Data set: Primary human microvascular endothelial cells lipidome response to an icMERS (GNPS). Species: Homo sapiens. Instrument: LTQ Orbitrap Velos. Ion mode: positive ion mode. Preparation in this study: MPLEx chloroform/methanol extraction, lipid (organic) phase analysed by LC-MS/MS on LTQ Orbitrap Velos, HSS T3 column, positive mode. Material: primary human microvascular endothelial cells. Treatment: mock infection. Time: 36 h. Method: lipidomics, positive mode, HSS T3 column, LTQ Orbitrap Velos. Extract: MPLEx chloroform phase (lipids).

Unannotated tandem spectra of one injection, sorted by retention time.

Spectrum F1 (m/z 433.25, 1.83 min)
<pre>
125.0283[17]
127.0809[20]
141.1870[32]
209.1249[18]
265.2701[15]
275.1859[25]
289.1601[21]
320.9511[27]
323.3703[15]
335.0789[14]
345.2050[13]
356.4191[14]
370.2331[14]
372.7301[20]
373.3906[25]
388.3035[12]
415.2859[100]
416.2728[92]
</pre>

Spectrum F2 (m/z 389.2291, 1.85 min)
<pre>
126.1200[9]
143.0189[9]
169.0096[13]
171.2056[10]
183.1640[13]
225.1828[8]
254.1951[10]
255.2218[16]
291.1664[16]
298.9171[13]
326.2013[22]
329.2861[10]
331.0850[20]
343.3972[10]
345.1126[17]
354.2425[24]
371.2337[100]
372.2584[100]
</pre>

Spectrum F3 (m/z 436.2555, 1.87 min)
<pre>
97.0794[15]
99.0775[37]
105.0690[15]
113.0974[17]
123.0650[25]
157.1622[19]
282.3405[15]
306.3396[27]
338.9325[17]
351.1600[15]
361.2872[14]
375.0420[27]
376.9989[15]
379.2389[20]
385.4041[19]
391.3317[48]
401.3451[69]
419.3955[100]
</pre>

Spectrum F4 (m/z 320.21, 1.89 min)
<pre>
97.1034[10]
99.0799[8]
157.1951[12]
161.0631[6]
179.1899[7]
180.9971[12]
185.1680[9]
195.1937[5]
235.1747[6]
239.0649[10]
257.1716[16]
260.1904[10]
261.2162[6]
275.0781[20]
278.9211[9]
285.1379[30]
302.1635[20]
303.1240[100]
</pre>

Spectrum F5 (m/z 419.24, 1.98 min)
<pre>
85.0941[21]
275.1792[45]
287.0923[21]
289.1550[25]
293.1281[18]
321.0767[17]
328.2926[17]
342.3973[19]
345.0255[25]
346.2781[17]
356.3813[13]
358.8134[17]
361.2637[20]
375.1143[15]
382.4440[16]
400.8188[31]
401.4380[100]
402.2473[45]
</pre>

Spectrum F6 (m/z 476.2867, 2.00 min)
<pre>
123.0860[16]
263.1536[12]
345.1532[11]
347.2297[17]
386.2879[16]
399.2969[10]
400.3452[21]
402.2555[16]
403.3471[17]
414.1711[13]
416.9937[28]
419.2653[13]
431.4695[11]
432.9871[11]
442.2853[25]
458.9675[100]
459.6875[49]
460.3784[38]
</pre>

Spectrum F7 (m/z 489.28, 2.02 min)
<pre>
181.2213[18]
255.0719[32]
275.1926[16]
285.1886[16]
287.2541[23]
312.8432[19]
319.1505[17]
329.2256[20]
345.3178[19]
369.2797[24]
405.0062[27]
426.2083[22]
441.1891[23]
444.9737[26]
457.1418[26]
471.3036[100]
472.2677[75]
481.3319[39]
</pre>

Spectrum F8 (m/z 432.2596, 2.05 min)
<pre>
111.1355[7]
113.0590[6]
123.1384[4]
125.1628[4]
127.0756[4]
139.1762[6]
153.1320[6]
285.2131[6]
302.2642[5]
329.2187[6]
344.0077[5]
355.2349[4]
369.3060[9]
372.9002[4]
379.2963[4]
387.1900[15]
397.2754[16]
415.3468[100]
</pre>

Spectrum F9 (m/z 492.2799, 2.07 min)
<pre>
183.1338[15]
259.2878[21]
289.2419[17]
301.2150[30]
323.0462[14]
335.2243[16]
339.3249[18]
363.0616[23]
375.3837[14]
381.1689[32]
394.8783[46]
405.7393[21]
431.3988[25]
433.3583[23]
435.4042[15]
448.3859[33]
475.1265[100]
476.0391[43]
</pre>

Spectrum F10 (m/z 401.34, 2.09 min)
<pre>
155.0132[3]
199.1483[5]
211.1862[6]
215.1769[6]
221.1402[3]
239.1729[5]
253.2710[7]
256.2893[4]
271.1631[10]
303.3389[4]
309.3138[3]
312.2720[4]
341.1620[9]
355.4070[7]
357.1108[3]
365.3810[24]
383.3263[100]
384.3016[12]
</pre>

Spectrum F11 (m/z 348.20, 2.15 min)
<pre>
113.0949[11]
155.1397[15]
157.1139[10]
180.1485[12]
181.0895[8]
218.2114[8]
227.2028[8]
235.1048[8]
260.2586[7]
272.3364[8]
285.3039[34]
290.9768[9]
303.1598[12]
313.1166[15]
320.2338[17]
330.2169[31]
331.2646[100]
340.2579[8]
</pre>

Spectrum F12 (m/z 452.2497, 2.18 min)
<pre>
111.0578[13]
125.1109[14]
191.0342[15]
195.1883[17]
231.1875[18]
290.2162[17]
305.2838[21]
355.0458[29]
389.1829[22]
393.8810[20]
396.3446[16]
405.3343[14]
407.1831[19]
409.0175[52]
416.1548[15]
417.3969[20]
434.3039[100]
435.3306[83]
</pre>

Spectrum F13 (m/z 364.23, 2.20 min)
<pre>
101.1084[12]
110.9286[8]
157.1301[19]
161.0341[12]
164.1764[9]
169.1910[7]
175.1243[10]
203.0854[12]
234.1211[10]
281.2694[7]
283.9987[8]
301.0495[19]
317.1885[8]
319.1992[11]
322.0879[9]
337.1023[9]
346.4279[50]
347.3130[100]
</pre>

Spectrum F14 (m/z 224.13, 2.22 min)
<pre>
57.9728[9]
124.1076[22]
138.1759[15]
139.1790[12]
151.1183[8]
152.1962[13]
154.0754[6]
164.0177[13]
165.0875[17]
166.0593[6]
180.0646[4]
183.0283[29]
196.1181[19]
205.0309[15]
206.1455[100]
</pre>

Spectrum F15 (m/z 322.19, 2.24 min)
<pre>
123.1021[9]
127.0207[7]
138.0140[7]
155.1324[7]
157.1112[10]
208.2053[13]
219.0940[15]
235.2071[8]
243.2602[12]
245.2586[16]
262.1820[14]
262.9225[7]
278.8516[9]
280.9359[8]
286.2390[9]
287.2389[53]
304.2934[100]
305.2321[53]
</pre>

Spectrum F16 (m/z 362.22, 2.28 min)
<pre>
99.0505[36]
101.0779[11]
109.0337[9]
113.0773[23]
115.0488[14]
133.1226[7]
141.0950[10]
157.1093[8]
166.8941[9]
173.1644[12]
181.1562[7]
232.0498[18]
263.0981[9]
285.2094[8]
299.1226[14]
317.1917[20]
344.4271[47]
345.1557[100]
</pre>

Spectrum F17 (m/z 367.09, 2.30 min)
<pre>
123.0375[4]
137.1733[2]
164.2148[2]
195.8125[2]
219.2779[3]
265.2333[4]
307.2577[10]
309.0678[100]
321.1708[4]
331.3985[5]
340.1218[38]
349.3557[26]
350.4127[4]
</pre>

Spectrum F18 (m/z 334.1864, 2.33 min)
<pre>
97.1122[72]
101.1384[51]
109.0374[31]
112.9878[100]
115.0556[29]
149.1042[81]
169.1837[31]
183.1458[27]
201.1542[26]
215.1503[30]
257.3053[26]
271.2187[28]
289.3535[34]
292.3578[18]
296.8798[16]
316.3788[89]
317.2243[95]
317.8651[19]
</pre>

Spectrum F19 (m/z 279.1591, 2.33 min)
<pre>
117.8974[7]
129.8456[6]
136.9296[5]
144.9283[6]
149.0235[100]
180.9052[9]
180.9320[8]
202.7596[7]
252.9304[9]
260.8608[18]
261.2183[8]
279.1577[27]
</pre>

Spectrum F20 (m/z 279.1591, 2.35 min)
<pre>
149.0682[19]
203.8287[2]
205.0703[100]
221.1190[4]
243.1822[2]
261.0781[17]
261.9536[2]
</pre>

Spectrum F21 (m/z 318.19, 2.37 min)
<pre>
97.1223[13]
99.1352[15]
109.0836[7]
115.1252[6]
125.1159[6]
127.1323[4]
137.1529[4]
155.1959[6]
157.0800[18]
169.1190[12]
171.1321[6]
203.0779[8]
243.2045[6]
255.2090[7]
283.0745[19]
286.1201[5]
300.1174[12]
301.1702[100]
</pre>

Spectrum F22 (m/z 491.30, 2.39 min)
<pre>
122.9718[11]
153.1747[11]
281.1802[8]
369.8422[7]
371.0847[12]
389.1233[13]
393.9148[8]
410.9060[8]
416.0993[9]
417.4421[11]
430.9826[10]
445.3201[12]
447.2577[10]
456.2326[13]
464.9069[7]
473.1459[100]
473.9416[31]
482.3175[12]
</pre>

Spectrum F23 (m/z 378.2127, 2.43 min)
<pre>
97.1172[48]
99.0706[49]
100.9258[18]
111.1095[43]
113.0989[57]
115.1121[74]
123.1285[25]
131.0387[29]
141.0824[39]
143.0689[16]
157.0593[32]
232.2405[17]
248.1888[34]
311.2805[30]
315.1836[20]
343.2739[43]
360.2095[100]
361.1704[49]
</pre>

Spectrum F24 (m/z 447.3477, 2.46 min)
<pre>
99.1152[25]
141.1865[80]
143.0867[3]
148.9789[3]
288.0066[5]
289.1136[100]
307.2406[22]
317.2900[3]
318.9861[6]
327.2840[3]
349.0513[3]
383.4125[6]
387.3659[4]
401.3344[3]
412.3521[4]
429.1905[14]
430.3940[16]
431.2749[11]
</pre>

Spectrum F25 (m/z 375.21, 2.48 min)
<pre>
137.1239[14]
170.1464[26]
251.0248[12]
270.2834[33]
277.1669[18]
293.1908[14]
295.2802[13]
298.2100[14]
301.9711[24]
303.0927[18]
312.2702[16]
313.0385[15]
331.3207[16]
332.2741[14]
347.3651[33]
357.2254[100]
358.3011[55]
367.3489[17]
</pre>

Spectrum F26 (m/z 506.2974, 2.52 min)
<pre>
123.1419[15]
125.1512[12]
141.1523[14]
151.1751[11]
157.1349[14]
169.1735[19]
183.1052[18]
276.3444[25]
357.2927[15]
376.3095[23]
392.3303[17]
409.2267[11]
443.3559[18]
446.2345[13]
461.4370[28]
471.3450[36]
488.5927[100]
489.4207[22]
</pre>

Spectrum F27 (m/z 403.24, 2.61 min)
<pre>
203.1476[6]
228.0173[10]
245.2776[8]
267.8372[16]
282.8532[5]
305.3200[9]
322.7033[5]
326.2542[7]
339.9125[7]
344.7566[8]
359.0812[7]
367.2684[25]
368.1417[15]
375.0487[8]
384.4117[24]
385.3826[100]
386.2935[71]
394.8667[7]
</pre>

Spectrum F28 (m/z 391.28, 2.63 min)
<pre>
113.1285[39]
149.0015[100]
151.0413[3]
167.0524[29]
238.0882[4]
261.0248[20]
279.1976[71]
311.2055[4]
337.8793[4]
345.3331[3]
347.3574[5]
355.2731[3]
356.2628[4]
364.6988[3]
373.2145[41]
374.2805[24]
382.4071[6]
383.1857[7]
</pre>

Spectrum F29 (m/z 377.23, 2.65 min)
<pre>
97.1116[5]
99.0977[7]
247.2752[11]
249.3020[11]
265.1451[8]
289.2264[7]
293.2248[11]
295.1621[8]
301.7936[8]
308.1570[8]
317.3857[10]
323.1875[9]
324.2563[6]
331.2245[16]
342.1562[13]
359.0738[100]
360.1496[71]
369.3219[24]
</pre>

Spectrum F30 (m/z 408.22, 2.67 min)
<pre>
111.1214[7]
113.1035[8]
115.1089[7]
123.1316[7]
304.1335[21]
305.1870[38]
306.1315[99]
306.7766[10]
348.1935[6]
349.6591[6]
362.2017[8]
363.2331[12]
372.2456[6]
373.3206[10]
390.3096[60]
391.1892[41]
399.6941[100]
400.3600[18]
</pre>
